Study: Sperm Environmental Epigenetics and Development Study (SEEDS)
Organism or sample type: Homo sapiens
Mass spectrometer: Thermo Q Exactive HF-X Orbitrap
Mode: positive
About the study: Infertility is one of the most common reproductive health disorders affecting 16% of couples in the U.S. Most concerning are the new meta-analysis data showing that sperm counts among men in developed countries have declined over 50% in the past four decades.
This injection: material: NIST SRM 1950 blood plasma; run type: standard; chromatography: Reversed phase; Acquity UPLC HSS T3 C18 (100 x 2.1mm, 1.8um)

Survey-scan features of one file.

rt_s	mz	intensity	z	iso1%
537	72.937	2.0e5	-	-
537	123.099	1.9e5	-	-
538	163.061	1.3e6	-	-
538	160.953	9.3e5	-	-
538	169.122	4.7e5	-	-
538	118.125	2.3e5	-	-
538	83.049	2.3e5	-	-
538	155.956	2.1e5	-	-
538	173.985	2.1e5	-	-
538	142.949	2.0e5	-	-
538	123.975	1.9e5	-	-
540	223.130	5.0e6	1	13
540	213.110	2.9e6	-	-
540	191.104	2.8e6	1	9
540	149.060	2.2e6	-	-
540	257.136	1.0e6	-	-
540	133.101	3.9e5	-	-
540	182.995	2.4e5	-	-
540	125.071	1.8e5	-	-
540	133.105	1.8e5	-	-
541	130.065	4.3e6	-	-
541	793.991	5.8e5	-	-
541	149.016	5.6e5	-	-
543	793.790	8.1e5	-	-
543	793.389	3.6e5	-	-
543	174.991	2.6e5	-	-
544	83.086	2.1e6	-	-
544	793.590	5.1e5	-	-
546	217.143	5.7e6	-	-
546	203.128	2.7e6	-	-
546	125.096	2.2e6	-	-
546	259.085	2.0e6	-	-
546	275.058	1.7e6	-	-
546	157.122	1.0e6	-	-
546	185.117	7.1e5	-	-
546	193.120	7.0e5	-	-
546	171.102	4.0e5	-	-
546	193.131	4.0e5	-	-
546	141.090	3.0e5	-	-
546	125.980	2.0e5	-	-
547	84.960	8.9e6	-	-
547	101.096	1.8e6	-	-
547	87.961	3.0e5	-	-
547	129.066	2.6e5	-	-
547	155.031	2.2e5	-	-
547	161.990	2.2e5	-	-
547	186.076	1.9e5	-	-
547	103.039	1.9e5	-	-
549	194.118	2.8e5	-	-
549	130.123	2.7e5	-	-
549	133.003	2.1e5	-	-
552	193.084	2.1e6	-	-
552	237.146	6.6e5	-	-
552	152.071	3.0e5	-	-
552	453.895	1.9e5	-	-
553	183.099	1.5e6	-	-
553	143.107	1.4e6	-	-
553	153.091	1.4e6	-	-
553	819.418	7.5e5	-	-
553	119.980	5.9e5	-	-
553	123.044	5.9e5	-	-
553	169.120	5.7e5	-	-
553	206.991	2.3e5	-	-
553	201.073	2.2e5	-	-
553	137.991	1.9e5	-	-
555	310.201	2.1e6	-	-
555	235.130	1.8e6	-	-
555	116.984	1.4e6	-	-
555	163.973	3.0e5	-	-
555	231.048	2.3e5	-	-
555	120.056	2.0e5	-	-
555	142.949	2.0e5	-	-
556	243.090	9.5e6	1	11
556	259.063	7.2e6	1	12
556	155.107	7.0e6	1	9
556	213.110	4.3e6	-	-
556	173.117	4.1e6	-	-
556	127.112	2.8e6	-	-
556	258.055	2.5e6	-	-
556	290.081	2.2e6	-	-
556	137.096	2.0e6	-	-
556	217.081	2.0e6	-	-
556	172.133	2.0e6	-	-
556	209.115	1.8e6	-	-
556	281.086	1.8e6	-	-
556	211.064	1.5e6	-	-
556	119.086	1.4e6	-	-
556	249.107	1.3e6	-	-
556	275.116	1.2e6	-	-
556	190.144	1.1e6	-	-
556	91.054	9.7e5	-	-
556	289.096	8.5e5	-	-
556	257.070	8.0e5	-	-
556	263.059	7.8e5	-	-
556	177.089	6.8e5	-	-
556	111.081	6.4e5	-	-
556	229.075	6.4e5	-	-
556	93.070	5.0e5	-	-
556	300.066	4.9e5	-	-
556	94.041	2.6e5	-	-
556	111.021	2.3e5	-	-
556	158.953	1.9e5	-	-
556	255.970	1.9e5	-	-
558	217.047	4.6e6	-	-
558	237.110	2.5e6	-	-
558	163.039	2.5e6	-	-
558	235.094	1.3e6	-	-
558	169.122	6.0e5	-	-
558	154.123	4.5e5	-	-
558	141.127	4.5e5	-	-
558	181.050	3.8e5	-	-
558	183.102	3.7e5	-	-
558	253.105	3.6e5	-	-
558	255.120	2.8e5	-	-
558	191.000	2.6e5	-	-
558	185.031	1.9e5	-	-
559	185.057	2.2e6	-	-
559	163.075	2.0e6	-	-
559	100.932	4.2e5	-	-
559	182.951	2.6e5	-	-
559	163.981	2.2e5	-	-
559	308.936	2.1e5	-	-
559	175.985	2.1e5	-	-
561	149.009	7.6e5	-	-
561	139.070	5.4e5	-	-
561	175.988	4.8e5	-	-
562	164.981	9.9e5	-	-
562	143.034	6.1e5	-	-
562	209.011	5.5e5	-	-
562	128.046	2.3e5	-	-
562	190.984	2.1e5	-	-
564	229.141	2.4e6	-	-
564	159.117	7.5e5	-	-
564	203.068	6.6e5	-	-
564	149.016	6.0e5	-	-
564	139.076	5.0e5	-	-
564	192.991	4.8e5	-	-
564	267.120	3.9e5	-	-
564	203.016	2.1e5	-	-
566	84.960	9.1e6	-	-
566	149.017	4.1e5	-	-
566	210.019	2.1e5	-	-
567	161.012	3.3e6	-	-
567	190.014	2.4e5	-	-
567	324.984	2.1e5	-	-
567	156.033	1.7e5	-	-
567	103.039	1.7e5	-	-
569	169.086	2.7e5	-	-
569	236.990	2.2e5	-	-
570	116.984	1.2e6	-	-
572	249.110	3.8e5	-	-
573	255.211	5.9e5	-	-
575	293.136	2.4e5	-	-
575	168.031	2.2e5	-	-
576	84.960	8.8e6	-	-
576	165.089	1.7e6	-	-
576	149.016	7.0e5	-	-
576	311.146	3.8e5	-	-
576	233.115	3.0e5	-	-
576	173.033	2.4e5	-	-
576	391.284	2.0e5	-	-
576	175.033	1.9e5	-	-
578	164.988	6.5e5	-	-
578	126.055	4.7e5	-	-
578	181.049	2.9e5	-	-
578	210.019	2.5e5	-	-
578	207.967	2.2e5	-	-
578	167.032	2.2e5	-	-
578	196.008	2.1e5	-	-
578	107.002	2.1e5	-	-
578	111.044	2.0e5	-	-
578	238.083	1.9e5	-	-
579	191.104	2.9e6	-	-
579	245.985	1.7e6	-	-
579	183.138	6.8e5	-	-
579	306.167	3.5e5	-	-
579	158.097	2.0e5	-	-
579	181.120	2.0e5	-	-
579	187.058	1.9e5	-	-
579	175.977	1.9e5	-	-
581	333.144	1.4e6	-	-
581	113.107	2.8e5	-	-
581	115.039	2.7e5	-	-
581	152.070	2.7e5	-	-
581	118.125	2.6e5	-	-
581	226.962	2.2e5	-	-
582	233.078	9.1e6	-	-
582	155.107	2.0e6	-	-
582	237.110	1.7e6	-	-
582	207.099	1.4e6	-	-
582	145.050	1.1e6	-	-
582	234.055	7.3e5	-	-
582	164.991	3.8e5	-	-
582	211.130	2.7e5	-	-
582	183.102	2.2e5	-	-
582	152.985	1.8e5	-	-
584	84.960	9.3e6	-	-
584	168.008	1.7e6	-	-
584	121.065	2.6e5	-	-
584	294.920	2.4e5	-	-
584	239.162	2.2e5	-	-
584	173.985	1.9e5	-	-
584	143.069	1.9e5	-	-
585	149.003	8.8e5	-	-
585	203.993	2.3e5	-	-
585	453.895	2.2e5	-	-
585	133.003	2.0e5	-	-
585	195.998	2.0e5	-	-
587	209.115	2.8e6	-	-
587	183.099	2.1e6	-	-
587	134.071	1.8e5	-	-
587	75.080	1.6e5	-	-
589	238.141	2.1e6	-	-
589	181.050	4.3e5	-	-
589	277.141	3.8e5	-	-
589	255.970	2.0e5	-	-
589	105.110	1.8e5	-	-
589	160.965	1.8e5	-	-
592	84.064	1.9e5	-	-
592	126.972	1.7e5	-	-
593	139.055	2.8e6	-	-
593	164.988	9.8e5	-	-
593	199.130	7.9e5	-	-
593	197.115	6.0e5	-	-
593	249.110	2.8e5	-	-
593	101.107	2.3e5	-	-
593	126.028	1.9e5	-	-
595	293.136	6.7e5	-	-
595	142.949	1.8e5	-	-
596	161.012	3.2e6	-	-
596	123.081	1.5e6	-	-
596	139.075	1.0e6	-	-
596	208.003	5.7e5	-	-
596	171.102	2.3e5	-	-
596	137.058	2.2e5	-	-
596	129.066	2.1e5	-	-
596	125.071	1.8e5	-	-
598	222.147	8.3e6	1	11
598	254.173	6.2e6	-	-
598	200.165	4.6e6	-	-
598	223.998	4.5e5	-	-
598	198.007	3.0e5	-	-
598	152.071	2.6e5	-	-
598	181.122	2.3e5	-	-
598	199.058	1.7e5	-	-
599	216.008	2.2e5	-	-
599	138.952	1.8e5	-	-
601	155.107	2.0e6	-	-
601	158.097	2.4e5	-	-
601	94.041	2.0e5	-	-
603	203.053	1.4e6	-	-
604	207.136	3.2e6	-	-
604	149.003	7.6e5	-	-
604	285.131	2.4e5	-	-
604	163.973	2.3e5	-	-
604	163.981	2.0e5	-	-
604	120.056	1.9e5	-	-
604	310.931	1.5e5	-	-
606	141.091	2.6e5	-	-
606	113.096	2.0e5	-	-
607	241.029	8.8e5	-	-
607	327.141	7.6e5	-	-
607	149.016	6.5e5	-	-
607	219.047	5.2e5	-	-
607	195.136	2.9e5	-	-
609	154.123	1.8e5	-	-
610	88.991	1.2e6	-	-
610	237.110	1.1e6	-	-
612	213.110	1.2e6	-	-
612	219.028	7.8e5	-	-
612	139.070	5.6e5	-	-
612	151.045	3.4e5	-	-
612	141.090	2.8e5	-	-
612	251.089	2.7e5	-	-
612	117.055	2.3e5	-	-
612	151.002	2.0e5	-	-
613	207.136	6.0e6	-	-
613	185.154	8.1e5	-	-
613	135.982	2.3e5	-	-
613	391.284	2.2e5	-	-
613	125.071	2.0e5	-	-
616	167.050	4.4e5	-	-
616	263.125	3.8e5	-	-
616	283.115	2.2e5	-	-
616	160.133	2.1e5	-	-
618	225.110	2.4e6	-	-
618	163.075	1.9e6	-	-
618	269.138	1.3e6	-	-
618	107.049	6.8e5	-	-
618	119.086	4.7e5	-	-
618	96.044	2.3e5	-	-
618	129.102	2.0e5	-	-
619	159.117	8.0e6	-	-
619	307.085	4.0e6	-	-
619	117.070	1.1e6	-	-
619	293.136	6.6e5	-	-
619	105.070	3.5e5	-	-
619	249.110	2.8e5	-	-
619	148.898	2.6e5	-	-
619	88.953	2.4e5	-	-
619	293.934	2.1e5	-	-
619	139.084	2.0e5	-	-
621	127.035	7.1e6	-	-
621	179.104	1.2e6	-	-
621	197.006	1.1e6	-	-
621	157.122	6.7e5	-	-
621	331.209	4.4e5	-	-
621	181.121	3.2e5	-	-
621	295.928	2.6e5	-	-
621	151.002	2.0e5	-	-
622	84.960	8.8e6	-	-
622	179.107	3.0e5	-	-
622	100.039	2.4e5	-	-
622	163.060	2.2e5	-	-
622	142.949	1.9e5	-	-
622	234.055	1.8e5	-	-
624	164.989	5.2e5	-	-
624	181.086	3.9e5	-	-
624	214.967	1.8e5	-	-
627	149.003	8.1e5	-	-
627	181.122	8.1e5	-	-
627	175.988	3.5e5	-	-
627	149.017	3.2e5	-	-
627	152.070	2.6e5	-	-
627	243.090	2.4e5	-	-
627	207.967	2.1e5	-	-
627	195.998	2.1e5	-	-
627	134.071	2.1e5	-	-
627	153.977	1.8e5	-	-
627	156.100	1.8e5	-	-
627	109.084	1.6e5	-	-
629	84.960	8.0e6	-	-
629	193.120	3.4e6	-	-
629	241.141	3.0e6	-	-
629	209.115	2.0e6	-	-
629	201.148	1.2e6	-	-
629	177.018	9.3e5	-	-
629	177.089	7.3e5	-	-
629	135.117	5.9e5	-	-
629	308.936	2.6e5	-	-
629	87.044	2.3e5	-	-
629	216.019	1.6e5	-	-
630	143.034	4.7e5	-	-
630	169.122	3.1e5	-	-
630	141.090	3.0e5	-	-
630	161.009	2.1e5	-	-
632	315.178	3.2e5	-	-
632	207.018	2.4e5	-	-
632	151.002	2.1e5	-	-
632	391.284	1.7e5	-	-
635	214.090	5.6e6	-	-
635	314.232	3.3e6	-	-
635	94.041	6.8e5	-	-
636	84.960	9.0e6	-	-
636	211.130	9.3e5	-	-
636	187.058	1.9e5	-	-
638	229.084	1.1e6	-	-
638	167.107	2.5e5	-	-
638	91.956	1.8e5	-	-
640	144.138	1.8e6	-	-
640	301.198	5.6e5	-	-
640	265.141	2.5e5	-	-
643	225.110	3.1e6	-	-
643	83.049	2.1e5	-	-
644	249.110	6.4e5	-	-
644	158.154	2.0e5	-	-
646	277.141	1.1e6	-	-
646	109.084	1.7e5	-	-
647	195.136	3.7e5	-	-
647	152.071	3.0e5	-	-
647	293.136	2.6e5	-	-
649	97.101	8.4e5	-	-
649	135.081	3.5e5	-	-
649	133.105	1.9e5	-	-
650	221.115	1.5e6	-	-
650	164.989	4.8e5	-	-
650	115.112	3.5e5	-	-
650	118.125	3.3e5	-	-
650	181.122	3.1e5	-	-
650	196.008	2.3e5	-	-
650	295.928	2.3e5	-	-
650	160.133	1.9e5	-	-
650	189.044	1.6e5	-	-
652	141.091	1.8e6	-	-
652	149.016	8.9e5	-	-
652	141.003	3.3e5	-	-
652	109.076	2.7e5	-	-
652	163.981	2.3e5	-	-
652	142.949	2.2e5	-	-
652	133.003	1.9e5	-	-
652	136.112	1.9e5	-	-
653	237.110	9.7e5	-	-
653	163.112	9.5e5	-	-
653	215.053	1.7e5	-	-
655	209.115	7.0e6	-	-
655	187.133	3.5e6	-	-
655	109.101	2.5e6	-	-
655	209.151	1.6e6	-	-
655	166.062	2.6e5	-	-
655	210.019	2.4e5	-	-
